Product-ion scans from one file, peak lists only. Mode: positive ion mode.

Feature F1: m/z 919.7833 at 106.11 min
46.0653	100
189.1631	5
261.2198	9
339.2900	4
599.5012	10
600.5030	12
601.5185	5
602.5211	17
603.5315	7
605.5491	5
606.5563	14
866.7668	7
884.7780	31
885.7768	7

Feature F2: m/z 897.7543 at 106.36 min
74.0961	5
135.1167	5
179.1432	19
277.2158	55
278.2187	5
603.5323	53
604.5352	8
615.4962	100
616.5021	15
897.7445	14

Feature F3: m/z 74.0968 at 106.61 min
44.0499	29
45.0574	5
46.0655	100
74.0963	16

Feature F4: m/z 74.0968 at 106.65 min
44.0498	42
46.0655	100
74.0962	19

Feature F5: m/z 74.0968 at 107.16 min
44.0500	32
46.0655	100
74.0964	19

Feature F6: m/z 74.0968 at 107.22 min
44.0499	39
46.0655	100
74.0969	19

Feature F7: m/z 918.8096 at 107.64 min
46.0655	100
918.8095	46

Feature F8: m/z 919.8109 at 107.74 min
46.0655	100
47.0705	5
121.0512	7
919.8094	50

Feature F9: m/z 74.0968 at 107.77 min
44.0501	38
46.0656	100
74.0965	18

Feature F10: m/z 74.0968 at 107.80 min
44.0498	37
46.0656	100
74.0962	23

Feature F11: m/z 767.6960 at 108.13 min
57.0703	5
81.0696	4
109.1011	5
467.4093	50
468.4125	86
469.4153	5
493.4257	26
494.4282	45
495.4399	18
496.4452	31
521.4560	42
522.4594	94
523.4626	8
549.4868	32
550.4905	100
551.4941	7
578.5215	12
767.6938	17

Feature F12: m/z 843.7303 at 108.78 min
46.0655	28
261.2173	5
545.4546	51
546.4590	100
547.4689	14
548.4763	11
571.4675	6
572.4752	18
574.4904	4
599.5026	23
600.5049	54
826.6969	31
843.7224	44

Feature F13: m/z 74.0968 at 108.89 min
44.0501	40
45.0580	6
46.0655	100
74.0965	22

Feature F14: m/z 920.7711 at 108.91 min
46.0655	100
920.7651	10

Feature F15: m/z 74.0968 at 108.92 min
44.0500	26
46.0655	100
74.0968	19

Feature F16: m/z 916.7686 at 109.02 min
203.1795	6
243.2096	7
337.2742	8
571.4697	9
595.4708	17
597.4857	41
601.5133	7
603.5330	56
604.5329	6
615.4918	6
617.5121	100
618.5159	16
619.4704	7
619.5222	8
621.4867	18
623.5007	5
899.7580	25
900.7561	5

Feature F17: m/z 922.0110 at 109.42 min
46.0655	40
922.0092	100

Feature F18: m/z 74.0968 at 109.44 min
44.0500	51
45.0575	5
46.0655	100
74.0965	26

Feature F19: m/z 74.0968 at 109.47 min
44.0501	35
46.0656	100
74.0967	30

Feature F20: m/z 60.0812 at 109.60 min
43.0181	9
44.0501	100
45.0577	30
60.0814	23

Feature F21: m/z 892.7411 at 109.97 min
46.0660	16
161.1325	8
163.1480	8
243.2105	17
259.2067	13
261.2206	16
263.2376	6
335.2564	8
337.2710	18
339.2870	6
571.4662	9
593.4504	8
595.4717	43
597.4854	100
598.4897	12
599.5030	33
875.7104	28
892.7318	100

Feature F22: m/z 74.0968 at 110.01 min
44.0499	45
46.0655	100
74.0960	15

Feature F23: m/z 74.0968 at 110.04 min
44.0500	35
45.0574	6
46.0655	100
74.0962	25

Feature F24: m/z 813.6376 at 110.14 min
151.1096	2
184.0730	23
213.1833	1
369.3473	1
616.5815	1
629.5341	2
630.6154	1
672.2422	1
813.6362	100

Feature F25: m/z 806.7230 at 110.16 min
46.0650	8
81.0707	5
96.0861	5
184.0734	29
207.1725	4
508.4333	4
509.4352	5
519.4378	4
522.5201	24
532.5508	4
533.4160	6
550.5510	10
559.4775	3
568.5645	5
577.5109	6
671.6251	4
788.7833	3
806.7230	100

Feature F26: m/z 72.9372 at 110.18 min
41.0391	23
43.0182	5
44.0498	25
44.9977	6
45.0343	41
55.9346	100
58.0424	5
72.9366	69

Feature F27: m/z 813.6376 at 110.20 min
46.0652	2
83.0829	1
184.0737	19
185.0732	2
201.1604	1
279.2652	1
295.1663	1
342.2093	1
450.3360	1
469.3392	2
531.5228	1
545.8527	1
585.6669	1
594.8839	1
616.6052	2
628.5334	1
796.6528	2
813.6365	100

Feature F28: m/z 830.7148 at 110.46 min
263.2366	10
319.2662	7
531.4427	14
533.4560	100
534.4558	17
535.4709	17
545.4600	8
547.4687	9
559.4711	13
561.4883	6
571.4683	6
573.4887	14
599.5029	52
600.5038	10
613.5231	5
813.6953	20
814.7046	5
830.7167	47

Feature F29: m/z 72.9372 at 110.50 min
42.0335	5
43.0549	8
45.0336	14
54.9471	10
55.9348	68
56.0486	5
57.0573	9
70.0642	10
72.9371	100

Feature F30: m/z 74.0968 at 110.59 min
44.0499	33
45.0575	10
46.0654	100
74.0962	22

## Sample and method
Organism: Homo sapiens
MS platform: 6545 Q-TOF LC/MS
Study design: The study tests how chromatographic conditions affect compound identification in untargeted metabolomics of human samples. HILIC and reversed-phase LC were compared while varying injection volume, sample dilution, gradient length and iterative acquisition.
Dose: 50 uL injection
Project: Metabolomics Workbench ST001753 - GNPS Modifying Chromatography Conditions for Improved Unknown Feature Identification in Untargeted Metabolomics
